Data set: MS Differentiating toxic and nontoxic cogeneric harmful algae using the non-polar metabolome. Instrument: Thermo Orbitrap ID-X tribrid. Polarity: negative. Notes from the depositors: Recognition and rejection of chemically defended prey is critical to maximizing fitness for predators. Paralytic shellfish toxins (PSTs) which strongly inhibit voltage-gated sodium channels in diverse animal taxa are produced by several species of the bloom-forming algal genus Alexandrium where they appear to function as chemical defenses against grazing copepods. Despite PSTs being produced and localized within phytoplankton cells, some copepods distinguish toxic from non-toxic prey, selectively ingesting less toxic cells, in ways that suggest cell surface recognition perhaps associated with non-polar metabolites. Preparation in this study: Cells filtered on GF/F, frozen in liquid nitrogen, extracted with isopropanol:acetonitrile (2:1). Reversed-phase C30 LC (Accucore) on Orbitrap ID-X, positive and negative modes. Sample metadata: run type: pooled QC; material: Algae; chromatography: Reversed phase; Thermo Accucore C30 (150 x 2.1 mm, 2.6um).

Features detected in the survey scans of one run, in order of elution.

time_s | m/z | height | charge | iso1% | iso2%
219 | 660.461 | 1.9e5 | 1 | 51 | -
219 | 910.536 | 1.7e5 | - | - | -
219 | 1003.564 | 1.6e5 | - | - | -
219 | 971.554 | 1.5e5 | 1 | 65 | -
219 | 789.529 | 1.5e5 | - | - | -
219 | 538.350 | 1.5e5 | - | - | -
219 | 192.989 | 1.0e5 | - | - | -
220 | 1017.577 | 5.2e5 | 1 | 65 | -
220 | 917.546 | 4.2e5 | 1 | 59 | -
220 | 679.458 | 3.4e5 | 1 | 52 | -
220 | 999.498 | 3.0e5 | 1 | 71 | -
220 | 696.542 | 2.9e5 | 1 | 43 | -
220 | 933.567 | 2.2e5 | 1 | 68 | -
220 | 566.523 | 2.1e5 | - | - | -
220 | 705.371 | 2.1e5 | 1 | 39 | -
220 | 765.625 | 1.2e5 | - | - | -
220 | 801.516 | 1.2e5 | - | - | -
220 | 581.515 | 1.0e5 | - | - | -
220 | 1617.142 | 1.0e5 | 1 | 101 | -
220 | 722.468 | 3.3e5 | - | - | -
220 | 1259.702 | 3.3e5 | 1 | 78 | 29
220 | 919.558 | 3.2e5 | 1 | 77 | -
220 | 786.529 | 2.6e5 | 1 | 50 | -
220 | 662.500 | 2.2e5 | - | - | -
220 | 591.535 | 2.1e5 | 1 | 49 | -
220 | 986.504 | 2.1e5 | 1 | 45 | -
220 | 345.104 | 2.0e5 | - | - | -
220 | 806.543 | 2.0e5 | 1 | 48 | -
220 | 433.263 | 1.9e5 | - | - | -
220 | 523.511 | 1.7e5 | 1 | 43 | -
220 | 647.453 | 1.6e5 | - | - | -
220 | 661.577 | 1.5e5 | - | - | -
220 | 610.549 | 1.5e5 | - | - | -
220 | 593.515 | 1.4e5 | 1 | 43 | -
220 | 623.562 | 1.4e5 | - | - | -
220 | 578.523 | 1.4e5 | 2 | 54 | -
220 | 467.422 | 1.3e5 | - | - | -
220 | 735.615 | 1.3e5 | - | - | -
220 | 694.607 | 1.3e5 | - | - | -
220 | 323.013 | 1.2e5 | - | - | -
220 | 633.546 | 1.1e5 | - | - | -
220 | 712.516 | 1.0e5 | - | - | -
221 | 867.530 | 6.7e5 | 1 | 51 | -
221 | 595.530 | 4.1e5 | 1 | 43 | -
221 | 481.427 | 2.9e5 | 1 | 44 | -
221 | 293.176 | 2.5e5 | - | - | -
221 | 732.482 | 2.1e5 | 1 | 29 | -
221 | 425.400 | 2.0e5 | - | - | -
221 | 621.521 | 2.0e5 | - | - | -
221 | 997.518 | 2.0e5 | 1 | 62 | -
221 | 707.619 | 1.7e5 | 1 | 56 | -
221 | 835.569 | 1.6e5 | - | - | -
221 | 605.551 | 1.4e5 | 1 | 54 | -
221 | 643.494 | 1.3e5 | - | - | -
221 | 495.443 | 1.3e5 | - | - | -
221 | 647.598 | 1.3e5 | 1 | 49 | -
221 | 1250.804 | 1.2e5 | - | - | -
221 | 465.432 | 1.2e5 | - | - | -
221 | 728.519 | 1.2e5 | - | - | -
221 | 826.533 | 1.2e5 | - | - | -
221 | 735.465 | 1.1e5 | - | - | -
221 | 707.583 | 1.1e5 | - | - | -
221 | 565.483 | 1.1e5 | - | - | -
221 | 721.635 | 1.1e5 | - | - | -
221 | 721.599 | 1.1e5 | - | - | -
221 | 523.474 | 1.1e5 | - | - | -
221 | 618.474 | 1.0e5 | - | - | -
221 | 451.039 | 1.0e5 | - | - | -
221 | 579.535 | 3.2e5 | 1 | 50 | -
221 | 621.546 | 2.8e5 | 1 | 45 | -
221 | 521.459 | 2.4e5 | - | - | -
221 | 679.588 | 2.0e5 | 1 | 43 | -
221 | 709.501 | 1.7e5 | 1 | 48 | -
221 | 173.435 | 1.5e5 | - | - | -
221 | 984.679 | 1.4e5 | 1 | 59 | -
221 | 1045.576 | 1.3e5 | - | - | -
221 | 691.588 | 1.3e5 | - | - | -
221 | 1029.509 | 1.0e5 | 1 | 76 | -
222 | 983.595 | 6.6e5 | 1 | 60 | 20
222 | 693.429 | 6.0e5 | 1 | 48 | 33
222 | 958.612 | 4.4e5 | 1 | 61 | -
222 | 770.498 | 4.4e5 | 1 | 45 | -
222 | 823.569 | 2.9e5 | 1 | 44 | -
222 | 609.546 | 2.8e5 | - | - | -
222 | 913.497 | 2.7e5 | 1 | 57 | -
222 | 817.514 | 2.5e5 | 1 | 50 | -
222 | 693.604 | 2.4e5 | - | - | -
222 | 411.221 | 2.3e5 | - | - | -
222 | 845.542 | 2.2e5 | 1 | 72 | -
222 | 861.546 | 2.0e5 | 1 | 43 | -
222 | 455.422 | 2.0e5 | - | - | -
222 | 607.530 | 1.9e5 | - | - | -
222 | 806.498 | 1.8e5 | - | - | -
222 | 563.504 | 1.6e5 | - | - | -
222 | 897.589 | 1.6e5 | 1 | 73 | -
222 | 311.296 | 1.5e5 | - | - | -
222 | 677.609 | 1.4e5 | - | - | -
222 | 982.491 | 1.4e5 | - | - | -
222 | 981.487 | 1.4e5 | - | - | -
222 | 637.541 | 1.3e5 | - | - | -
